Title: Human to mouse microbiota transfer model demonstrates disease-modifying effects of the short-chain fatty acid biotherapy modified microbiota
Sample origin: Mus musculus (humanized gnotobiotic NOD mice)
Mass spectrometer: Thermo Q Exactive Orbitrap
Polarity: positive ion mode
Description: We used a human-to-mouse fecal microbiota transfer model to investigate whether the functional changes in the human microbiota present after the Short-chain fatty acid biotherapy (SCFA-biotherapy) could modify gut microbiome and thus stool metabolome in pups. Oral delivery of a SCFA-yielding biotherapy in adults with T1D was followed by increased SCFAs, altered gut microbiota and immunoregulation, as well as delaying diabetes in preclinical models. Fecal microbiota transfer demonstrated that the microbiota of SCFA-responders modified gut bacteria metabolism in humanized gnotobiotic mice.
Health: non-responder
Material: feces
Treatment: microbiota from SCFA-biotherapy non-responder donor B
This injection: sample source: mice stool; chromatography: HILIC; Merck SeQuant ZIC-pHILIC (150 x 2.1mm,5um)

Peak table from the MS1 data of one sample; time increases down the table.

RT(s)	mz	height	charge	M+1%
1273	340.1873	4.6e6	-	-
1273	347.1946	2.8e6	-	-
1273	265.1117	2.7e6	-	-
1273	275.1511	1.8e6	-	-
1273	273.1567	1.6e6	-	-
1273	241.1451	1.5e6	-	-
1274	425.1920	4.2e6	-	-
1275	136.0972	2.3e6	-	-
1275	279.1550	1.9e6	-	-
1275	208.1186	1.2e6	-	-
1276	290.2079	1.0e6	-	-
1277	230.1503	1.4e6	-	-
1278	244.1380	4.4e6	1	14
1278	296.1611	2.7e6	-	-
1278	375.1751	2.2e6	-	-
1278	338.1717	1.0e6	-	-
1278	303.2030	1.0e6	-	-
1278	291.6356	1.0e6	-	-
1279	404.2028	3.4e6	1	23
1279	163.1081	2.2e6	-	-
1279	252.1345	2.2e6	-	-
1279	437.2249	2.0e6	-	-
1279	188.1400	1.0e6	-	-
1280	465.2089	1.3e6	-	-
1281	97.9915	4.9e6	-	-
1281	442.1992	2.7e6	1	27
1281	480.2301	1.4e6	-	-
1282	141.0512	1.1e6	-	-
1282	416.1550	2.8e6	-	-
1282	429.1873	1.4e6	-	-
1282	202.1445	1.3e6	-	-
1282	256.1386	1.2e6	-	-
1283	327.2032	2.9e6	-	-
1283	360.1785	2.5e6	-	-
1283	357.1658	2.0e6	-	-
1284	437.1402	2.5e6	1	26
1284	359.1621	1.4e6	-	-
1284	214.1554	1.3e6	-	-
1284	405.1869	1.1e6	-	-
1284	341.1348	1.1e6	-	-
1284	421.1828	1.0e6	-	-
1285	195.1135	2.0e6	-	-
1285	407.2033	1.8e6	-	-
1286	132.1022	1.6e6	-	-
1287	116.0708	5.0e6	-	-
1287	331.1498	3.2e6	-	-
1287	335.1720	3.0e6	-	-
1287	166.1079	2.2e6	-	-
1287	236.1762	1.7e6	-	-
1287	257.1616	1.1e6	-	-
1287	228.1458	9.9e5	-	-
1288	415.1718	2.5e6	-	-
1288	259.1407	2.2e6	-	-
1288	141.1138	1.8e6	-	-
1289	115.0868	1.3e6	-	-
1290	389.1926	2.8e6	-	-
1291	330.1549	1.6e6	-	-
1291	177.1237	1.2e6	-	-
1292	197.1291	4.5e6	-	-
1292	318.1776	2.5e6	-	-
1292	390.1885	1.8e6	-	-
1292	237.1240	1.3e6	-	-
1293	229.1663	1.7e6	-	-
1293	242.1615	1.3e6	-	-
1293	303.1269	1.0e6	-	-
1294	182.1029	4.3e6	-	-
1294	363.1527	1.7e6	-	-
1295	341.1445	1.8e6	-	-
1295	406.1335	1.7e6	-	-
1295	419.2151	1.6e6	-	-
1296	238.1356	4.3e6	2	27
1296	286.1396	1.3e6	-	-
1296	314.6534	1.0e6	-	-
1297	329.1523	3.8e6	-	-
1297	311.1414	1.7e6	-	-
1297	315.6536	1.1e6	2	49
1297	276.1561	5.0e6	1	15
1297	393.1875	2.2e6	1	28
1298	123.0406	5.1e6	-	-
1298	343.1984	4.6e6	-	-
1298	274.1397	4.6e6	1	12
1298	139.0182	3.9e6	-	-
1298	164.1286	2.4e6	-	-
1298	167.1184	1.9e6	-	-
1298	186.1243	1.9e6	-	-
1298	448.2089	1.7e6	-	-
1298	192.6164	1.5e6	-	-
1298	166.0900	1.0e6	-	-
1299	273.1567	1.1e6	-	-
1301	423.1983	2.8e6	1	26
1301	144.1023	1.8e6	-	-
1301	455.2073	1.3e6	1	28
1302	130.0866	4.3e6	-	-
1302	252.1347	2.6e6	1	17
1303	354.1818	2.4e6	-	-
1303	260.1497	2.4e6	-	-
1303	254.1503	2.1e6	-	-
1303	211.1448	2.0e6	-	-
1305	181.1341	3.1e6	1	12
1306	260.1327	2.3e6	-	-
1307	117.1025	2.2e6	-	-
1308	270.1338	1.0e6	-	-
1309	377.1746	2.1e6	-	-
1310	152.0921	1.8e6	-	-
1310	318.1546	1.1e6	-	-
1311	260.1714	1.3e6	1	16
1311	214.1083	1.3e6	-	-
1313	216.1348	1.6e6	-	-
1314	453.1352	2.1e6	1	21
1314	194.1031	1.9e6	-	-
1314	432.1497	1.0e6	-	-
1316	234.1342	4.5e6	-	-
1318	97.9915	4.9e6	-	-
1318	319.1194	1.2e6	-	-
1319	345.1469	3.0e6	1	20
1319	189.1352	2.9e6	-	-
1319	327.1365	1.6e6	-	-
1320	422.1282	2.1e6	-	-
1320	271.1291	1.3e6	-	-
1320	135.0920	1.3e6	-	-
1322	319.2004	9.9e5	-	-
1324	379.1764	2.4e6	1	22
1325	319.2113	1.1e6	-	-
1326	439.1931	3.6e6	1	19
1328	337.1725	1.1e6	-	-
1330	275.1719	3.0e6	1	12
1330	186.1438	1.2e6	-	-
1332	169.0953	2.9e6	1	7
1332	358.2008	1.8e6	1	14
1332	129.1025	1.6e6	1	10
1333	155.1274	2.3e6	-	-
1333	226.0869	1.1e6	-	-
1334	191.1032	1.9e6	1	9
1334	247.1294	1.9e6	1	12
1343	241.1189	1.5e6	1	11
1344	201.1240	1.2e6	-	-
1345	304.1505	1.5e6	-	-
1354	204.1348	9.8e5	-	-
1378	165.1028	1.7e6	-	-
1379	292.1509	4.5e6	1	11
1379	235.1083	1.6e6	1	16
1393	250.1291	4.9e6	1	12
1396	256.1773	1.8e6	-	-
1400	146.1292	1.4e6	1	11
1405	175.1354	1.1e6	-	-
1406	175.1069	1.1e6	-	-
1408	175.1036	1.2e6	-	-
1409	219.1090	1.0e6	-	-
1410	176.1162	1.6e6	-	-
1412	386.2073	1.0e6	1	21
1423	232.1296	1.2e6	-	-
1437	123.0555	1.9e6	-	-
1438	255.0980	4.3e6	1	13
1438	98.0602	2.1e6	-	-
1441	132.1096	1.4e6	-	-
1441	116.0901	1.1e6	-	-
1444	258.1565	1.8e6	-	-
1446	97.9915	5.3e6	-	-
1446	167.0820	1.1e6	-	-
1448	218.1140	3.7e6	-	-
1455	310.1611	1.0e6	-	-
1482	202.1193	1.6e6	1	7
1483	228.1461	2.2e6	1	10
1525	161.0918	1.1e6	-	-
1536	244.1410	2.7e6	1	11
1551	137.0713	3.5e6	1	9
1570	97.9915	4.9e6	-	-
1622	214.1303	1.8e6	1	10
1624	234.0776	4.2e6	1	8
1625	317.1727	3.3e6	1	18
1626	277.1803	1.5e6	1	18
1626	294.2068	1.4e6	1	20
1626	312.2175	1.3e6	-	-
1626	203.1074	1.1e6	1	17
1627	165.0551	2.8e6	1	10
1627	183.0658	2.3e6	1	10
1627	161.0970	2.2e6	1	14
1627	221.1178	1.5e6	1	12
1628	196.9550	1.9e6	-	-
1628	296.2226	1.4e6	1	21
1629	102.0915	2.3e6	1	6
1629	104.0708	1.4e6	-	-
1629	309.1663	1.1e6	1	16
1630	171.1133	2.8e6	1	10
1630	274.9323	1.1e6	-	-
1638	194.1182	2.2e6	-	-
1638	349.2651	1.3e6	2	50
1644	256.1548	1.0e6	-	-
1645	149.0237	4.8e6	-	-
1645	497.3382	4.7e6	-	-
1645	278.2131	4.2e6	1	18
1645	223.0971	3.8e6	-	-
1645	279.1594	3.8e6	1	18
1645	360.1814	2.7e6	1	21
1645	343.1542	2.4e6	-	-
1645	220.1337	2.1e6	-	-
1645	234.1854	1.7e6	-	-
1645	304.2487	1.5e6	-	-
1645	253.1917	1.4e6	-	-
1645	343.2953	1.2e6	-	-
